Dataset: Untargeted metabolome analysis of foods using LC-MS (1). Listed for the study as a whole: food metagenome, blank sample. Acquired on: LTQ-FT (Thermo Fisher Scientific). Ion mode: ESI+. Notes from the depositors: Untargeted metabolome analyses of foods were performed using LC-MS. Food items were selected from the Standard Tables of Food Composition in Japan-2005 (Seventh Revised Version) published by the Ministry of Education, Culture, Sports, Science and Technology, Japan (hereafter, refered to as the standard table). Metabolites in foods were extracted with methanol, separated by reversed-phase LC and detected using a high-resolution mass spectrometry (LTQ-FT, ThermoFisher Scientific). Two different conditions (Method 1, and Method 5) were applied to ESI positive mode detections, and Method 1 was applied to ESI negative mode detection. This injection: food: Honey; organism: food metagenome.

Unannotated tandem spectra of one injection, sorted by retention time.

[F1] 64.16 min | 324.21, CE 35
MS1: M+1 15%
- dominant (> 40 %): 268.1241
- minor (≤ 10 %): 212.0523

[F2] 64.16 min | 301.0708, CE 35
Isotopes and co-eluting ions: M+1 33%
- dominant (> 40 %): 286.0992
- minor (≤ 10 %): 255.2264; 283.2537; 287.2229

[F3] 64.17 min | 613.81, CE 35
- dominant (> 40 %): 381.3042; 415.3219; 435.5048; 516.0847; 532.2875; 533.2040; 544.8683; 600.2814; 605.1061
- intermediate (10–40 %): 255.0539; 355.4389; 433.5109; 457.2842; 461.5218; 484.8698; 486.8267; 578.9503; 599.4261

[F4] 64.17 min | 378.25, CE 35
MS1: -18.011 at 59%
- dominant (> 40 %): 341.8809; 360.1644; 360.9991
- intermediate (10–40 %): 110.9645; 144.8250; 167.1907; 169.1418; 197.0827; 201.2294; 210.2039; 226.2764; 248.9973; 288.2464; 295.1424; 311.0207; 344.2271
- minor (≤ 10 %): 147.0731; 278.9196

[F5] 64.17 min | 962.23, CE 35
- dominant (> 40 %): 619.3426; 882.3062; 901.8244; 932.1741
- intermediate (10–40 %): 899.4996; 934.3198; 936.1201; 943.8181

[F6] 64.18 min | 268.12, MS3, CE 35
- dominant (> 40 %): 212.0547
- minor (≤ 10 %): 252.1879

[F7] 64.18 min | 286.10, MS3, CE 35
- dominant (> 40 %): 258.1812
- minor (≤ 10 %): 258.9821

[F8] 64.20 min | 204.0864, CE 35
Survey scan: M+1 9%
- dominant (> 40 %): 113.9908; 167.9670
- intermediate (10–40 %): 95.8914; 126.0174; 138.0139; 144.0487; 155.9367; 186.0587
- minor (≤ 10 %): 110.0740; 149.9760; 162.0841

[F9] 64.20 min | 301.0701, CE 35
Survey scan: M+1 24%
- dominant (> 40 %): 286.0778
- intermediate (10–40 %): 287.1939
- minor (≤ 10 %): 283.1704

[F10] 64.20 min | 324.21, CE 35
- dominant (> 40 %): 268.1823
- minor (≤ 10 %): 212.1617; 306.2727

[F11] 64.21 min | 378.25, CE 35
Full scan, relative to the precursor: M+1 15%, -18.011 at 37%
- dominant (> 40 %): 360.1906; 361.0976
- intermediate (10–40 %): 169.1938; 219.2226; 226.0917; 252.0342; 288.3202; 329.0964; 342.4050; 343.2443; 347.1334; 349.2072; 357.6619
- minor (≤ 10 %): 147.1512; 194.9790; 197.1439; 318.1035; 333.7501

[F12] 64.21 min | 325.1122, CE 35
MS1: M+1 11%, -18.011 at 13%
- dominant (> 40 %): 289.2409; 290.0893; 308.1135
- intermediate (10–40 %): 146.0376; 212.1822; 224.2673; 233.1251; 236.0913; 242.2878; 248.1511; 260.0724; 266.1192; 269.2101; 270.1960; 271.8857
- minor (≤ 10 %): 210.1125; 251.0446; 285.2628

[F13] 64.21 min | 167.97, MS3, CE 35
- dominant (> 40 %): 109.8383; 150.0437
- intermediate (10–40 %): 124.6444; 125.9749; 127.0358; 138.0522
- minor (≤ 10 %): 122.0069; 139.9613

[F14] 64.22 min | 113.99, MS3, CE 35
- dominant (> 40 %): 95.9360

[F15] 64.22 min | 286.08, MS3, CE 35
- dominant (> 40 %): 258.0590
- minor (≤ 10 %): 259.0797

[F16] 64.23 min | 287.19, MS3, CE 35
- dominant (> 40 %): 258.0850; 259.1046

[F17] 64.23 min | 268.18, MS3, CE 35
- dominant (> 40 %): 212.1555
- intermediate (10–40 %): 252.1523

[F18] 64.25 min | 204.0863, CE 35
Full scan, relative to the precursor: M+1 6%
- dominant (> 40 %): 114.0143; 167.9863
- intermediate (10–40 %): 95.9726; 125.9369; 137.9312; 143.9668; 150.0144; 155.9777; 186.0495
- minor (≤ 10 %): 126.9585; 144.9680; 161.9834

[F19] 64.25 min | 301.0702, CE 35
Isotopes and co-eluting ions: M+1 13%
- dominant (> 40 %): 286.0636
- intermediate (10–40 %): 287.1539
- minor (≤ 10 %): 283.2430

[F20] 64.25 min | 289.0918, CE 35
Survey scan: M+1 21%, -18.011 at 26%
- dominant (> 40 %): 126.9428; 271.1760
- intermediate (10–40 %): 222.9504; 243.0827; 253.1431; 280.2416
- minor (≤ 10 %): 87.9781; 144.9991; 165.1765; 167.1704; 198.9679; 227.0392; 232.2696; 234.9318; 241.0521; 242.3012; 247.1951; 259.0938

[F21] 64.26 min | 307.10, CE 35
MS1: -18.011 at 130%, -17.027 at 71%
- dominant (> 40 %): 145.0750; 289.1207
- intermediate (10–40 %): 271.0643
- minor (≤ 10 %): 98.9986; 126.9091; 181.1752; 192.1222; 200.0233; 207.0613; 217.0556; 235.2002; 243.0068; 246.1140; 247.1201; 250.1859; 260.8521; 269.9641; 285.6906

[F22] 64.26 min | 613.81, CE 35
- dominant (> 40 %): 358.0316; 433.3500; 505.1726; 555.3973; 557.0397; 578.1244; 593.8781; 595.1111; 596.1619
- intermediate (10–40 %): 408.9543; 437.2946; 451.1785; 524.9947; 539.0195; 544.4339; 553.7252; 567.6672; 598.1135

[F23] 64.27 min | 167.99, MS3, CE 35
- dominant (> 40 %): 109.8868; 125.9083; 149.9141
- intermediate (10–40 %): 97.9566; 121.9617; 127.0410; 137.9831; 140.0537
- minor (≤ 10 %): 79.9105

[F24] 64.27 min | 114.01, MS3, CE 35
- dominant (> 40 %): 95.9377

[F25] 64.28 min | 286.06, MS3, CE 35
- dominant (> 40 %): 258.0407
- minor (≤ 10 %): 259.1351

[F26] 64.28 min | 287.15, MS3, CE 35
- dominant (> 40 %): 259.1729
- minor (≤ 10 %): 258.1479; 270.0880

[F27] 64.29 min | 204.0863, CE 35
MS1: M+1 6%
- dominant (> 40 %): 113.9792; 167.9857
- intermediate (10–40 %): 95.9349; 125.9415; 137.9954; 143.9933; 156.0400; 185.9983
- minor (≤ 10 %): 126.9858; 149.9840; 161.9848

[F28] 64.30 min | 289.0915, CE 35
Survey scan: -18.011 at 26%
- dominant (> 40 %): 126.9564; 271.0023
- intermediate (10–40 %): 199.0632; 243.1326; 253.0916; 280.1133
- minor (≤ 10 %): 105.8851; 108.8812; 146.8549; 171.1885; 187.0998; 191.0492; 223.0784; 228.9543; 235.2626; 243.9240; 261.0027; 279.3493

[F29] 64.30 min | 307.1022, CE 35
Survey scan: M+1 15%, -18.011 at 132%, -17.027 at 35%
- dominant (> 40 %): 289.0267
- intermediate (10–40 %): 144.9833; 271.0616
- minor (≤ 10 %): 126.8424; 164.9273; 177.1006; 181.0252; 190.9176; 200.2556; 208.9942; 241.1469; 243.1412; 261.1798; 265.2526; 266.1721; 278.0814; 278.9348; 290.0503

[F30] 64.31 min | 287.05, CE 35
- dominant (> 40 %): 164.9675; 213.0384; 241.1571; 269.1242
- intermediate (10–40 %): 120.8625; 133.0072; 152.9026; 196.9938; 251.0601; 258.0477; 259.0611
- minor (≤ 10 %): 136.8523; 145.1496; 157.1533; 185.1329; 203.0779; 245.0612; 254.1198

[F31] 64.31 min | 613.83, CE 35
- dominant (> 40 %): 185.9994; 538.5789; 595.3953; 604.5674
- intermediate (10–40 %): 252.2760; 295.2423; 309.1208; 367.0681; 416.4148; 433.2679; 452.2120; 516.3272; 522.9376; 548.9074; 577.8811; 585.4966; 596.1489; 598.5271

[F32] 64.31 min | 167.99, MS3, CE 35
- dominant (> 40 %): 109.9018; 125.9451; 150.0386
- intermediate (10–40 %): 126.9515; 138.0039
- minor (≤ 10 %): 70.8802; 84.9827; 95.9065; 97.9483; 122.0562; 124.0060; 140.0033; 147.6901

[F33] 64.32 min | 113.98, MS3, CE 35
- dominant (> 40 %): 95.8186

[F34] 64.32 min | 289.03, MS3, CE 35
- dominant (> 40 %): 271.1451
- intermediate (10–40 %): 138.9130; 168.8184; 185.0179; 186.1137; 229.2679; 231.2928; 247.1583; 253.1889; 260.8950
- minor (≤ 10 %): 139.6483; 144.8499; 146.0846; 182.9272; 211.1404; 215.4379; 225.4011; 243.1746

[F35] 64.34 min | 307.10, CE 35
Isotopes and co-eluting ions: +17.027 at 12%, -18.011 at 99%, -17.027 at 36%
- dominant (> 40 %): 145.0543; 289.0073
- intermediate (10–40 %): 241.1158; 247.2245; 261.0157; 271.0680
- minor (≤ 10 %): 177.0612; 191.0027; 199.1183; 210.9826; 216.9020; 229.0833; 237.2280; 253.0552; 258.9576; 263.1260; 279.2192; 298.2103

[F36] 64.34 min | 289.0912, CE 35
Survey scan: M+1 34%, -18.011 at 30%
- dominant (> 40 %): 126.9933; 270.9636
- intermediate (10–40 %): 200.1528; 223.1262; 224.9415; 243.0701; 253.2459; 280.2222
- minor (≤ 10 %): 84.9809; 108.8904; 145.0089; 167.0937; 188.9762; 211.1718; 217.0647; 219.2278; 235.1799; 259.1445

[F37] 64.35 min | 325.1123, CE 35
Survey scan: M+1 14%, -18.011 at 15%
- dominant (> 40 %): 270.2598; 290.0278; 307.9088
- intermediate (10–40 %): 120.0820; 143.0296; 214.9437; 228.1714; 232.9325; 236.0607; 241.8435; 251.1429; 272.0037; 289.2420; 308.6721
- minor (≤ 10 %): 163.9361; 194.1372; 244.3045; 259.7765

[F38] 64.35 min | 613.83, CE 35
- dominant (> 40 %): 433.4484; 505.2100; 555.1526; 557.0063; 559.1601; 595.2339
- intermediate (10–40 %): 312.9083; 381.2009; 443.3001; 452.4423; 492.4172; 530.8536; 596.5744
- minor (≤ 10 %): 181.9972; 553.8991

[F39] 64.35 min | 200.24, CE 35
- dominant (> 40 %): 191.1263
- intermediate (10–40 %): 155.0910; 158.9528; 169.9455
- minor (≤ 10 %): 71.0062; 85.0603; 146.0091; 151.9587; 160.9709; 181.9802

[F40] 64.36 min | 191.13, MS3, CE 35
- dominant (> 40 %): 146.0011; 161.0018; 182.0278
- intermediate (10–40 %): 139.9844; 154.8549; 167.1431
- minor (≤ 10 %): 143.0756; 151.7460; 168.9036; 172.9575; 174.6527; 175.8697

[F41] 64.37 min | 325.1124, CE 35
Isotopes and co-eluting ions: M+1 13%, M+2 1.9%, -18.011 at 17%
- dominant (> 40 %): 268.2367; 269.2835; 288.8471
- intermediate (10–40 %): 162.9654; 271.0496; 307.2182
- minor (≤ 10 %): 127.0212; 144.9253; 213.1820; 247.0114; 258.2237; 259.0751

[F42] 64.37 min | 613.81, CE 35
- dominant (> 40 %): 595.5010
- intermediate (10–40 %): 316.3137; 359.2910; 433.0329; 439.3757; 441.0595; 475.5734; 522.8760; 543.9407; 551.2863; 554.3686; 584.8392; 593.2665; 596.4077
- minor (≤ 10 %): 525.7038; 537.0109; 540.2831; 567.2390

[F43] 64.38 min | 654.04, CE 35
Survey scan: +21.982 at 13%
- dominant (> 40 %): 639.0535
- intermediate (10–40 %): 640.2245
- minor (≤ 10 %): 609.2162; 610.2398; 611.2064; 623.0384; 635.7478

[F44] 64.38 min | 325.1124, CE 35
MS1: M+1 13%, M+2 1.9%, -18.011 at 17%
- dominant (> 40 %): 269.2315
- intermediate (10–40 %): 268.1422; 270.1255; 290.1402; 308.1383
- minor (≤ 10 %): 163.0506; 194.9923; 200.2231; 213.1630; 232.8117; 245.1322; 262.3311; 272.0145; 280.3068; 282.3078; 299.2228; 307.2792; 309.0553

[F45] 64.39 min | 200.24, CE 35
- dominant (> 40 %): 191.0547
- intermediate (10–40 %): 71.0121; 154.9223; 158.8575; 169.9092
- minor (≤ 10 %): 152.0157; 161.0084; 182.0396

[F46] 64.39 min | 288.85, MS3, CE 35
- dominant (> 40 %): 144.9654; 253.2835
- intermediate (10–40 %): 96.7426; 127.0667; 135.0787; 175.2420; 270.9686

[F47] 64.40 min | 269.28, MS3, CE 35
- dominant (> 40 %): 213.1501
- intermediate (10–40 %): 212.1394; 253.2388

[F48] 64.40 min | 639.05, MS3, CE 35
- dominant (> 40 %): 341.0985
- intermediate (10–40 %): 342.1317; 353.1103; 358.9667; 611.1494; 612.1328; 621.2160
- minor (≤ 10 %): 369.1791; 432.5555; 489.0519; 593.0012; 610.1258; 622.2171; 625.1517

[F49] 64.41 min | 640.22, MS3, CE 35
- dominant (> 40 %): 341.0655
- intermediate (10–40 %): 342.1050; 353.2343; 354.2094; 612.3201; 621.7563
- minor (≤ 10 %): 359.1019; 360.0768; 370.6573; 372.0388; 372.7581; 382.7218; 490.1403; 504.2235; 584.3145; 611.1448; 622.5455; 636.9192

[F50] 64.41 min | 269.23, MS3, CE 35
- dominant (> 40 %): 213.1110
- intermediate (10–40 %): 212.2709; 214.3487
- minor (≤ 10 %): 149.7558

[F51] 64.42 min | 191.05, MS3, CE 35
- dominant (> 40 %): 146.0477; 151.9342; 153.0334; 166.9212; 168.9349
- intermediate (10–40 %): 72.9995; 160.9122; 172.9436; 181.9925

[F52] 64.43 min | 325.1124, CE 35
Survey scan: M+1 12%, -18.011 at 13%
- dominant (> 40 %): 268.1384; 269.1530; 288.9448
- intermediate (10–40 %): 252.9709; 270.9772; 307.2325
- minor (≤ 10 %): 127.0455; 163.0220; 199.2282; 211.0226; 216.8001; 247.0259; 258.2958; 258.9871; 269.8280; 278.9061; 280.9531; 288.2125

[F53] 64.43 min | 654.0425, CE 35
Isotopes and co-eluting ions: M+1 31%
- dominant (> 40 %): 639.0264
- intermediate (10–40 %): 640.1924
- minor (≤ 10 %): 610.1876; 611.0823; 621.3324; 636.0080

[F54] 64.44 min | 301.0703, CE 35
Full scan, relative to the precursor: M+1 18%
- dominant (> 40 %): 287.1076
- intermediate (10–40 %): 286.1467
- minor (≤ 10 %): 285.2628; 288.1640

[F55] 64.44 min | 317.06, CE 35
- dominant (> 40 %): 302.1905
- intermediate (10–40 %): 257.0773; 285.1196; 303.1175
- minor (≤ 10 %): 152.9062; 227.0555; 229.1793; 243.2835; 261.2653; 261.9277; 268.2078; 268.9374; 283.2893; 286.0404; 287.1631; 299.1772

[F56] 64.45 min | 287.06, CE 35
- dominant (> 40 %): 241.1182; 269.1031
- intermediate (10–40 %): 153.0626; 164.8319; 185.1296; 205.1205; 213.1233; 231.2058; 242.2896; 258.0602; 270.0153
- minor (≤ 10 %): 109.1505; 110.9152; 147.0491; 175.0453; 243.2338; 244.2505; 251.1965

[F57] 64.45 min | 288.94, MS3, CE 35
- dominant (> 40 %): 65.6119; 126.9439; 261.0114; 271.0096
- intermediate (10–40 %): 252.6384

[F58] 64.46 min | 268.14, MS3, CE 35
- dominant (> 40 %): 212.0540
- minor (≤ 10 %): 184.2458; 225.3680; 251.9231

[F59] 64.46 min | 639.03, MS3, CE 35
- dominant (> 40 %): 341.0422
- intermediate (10–40 %): 353.0933; 358.9916; 611.2366; 621.0936
- minor (≤ 10 %): 324.9575; 342.1200; 370.8253; 372.0218; 372.9977; 382.1386; 610.4258; 612.2609; 622.1552

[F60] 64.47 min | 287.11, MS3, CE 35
- dominant (> 40 %): 259.1771
- intermediate (10–40 %): 130.5589; 260.2161
- minor (≤ 10 %): 184.9449
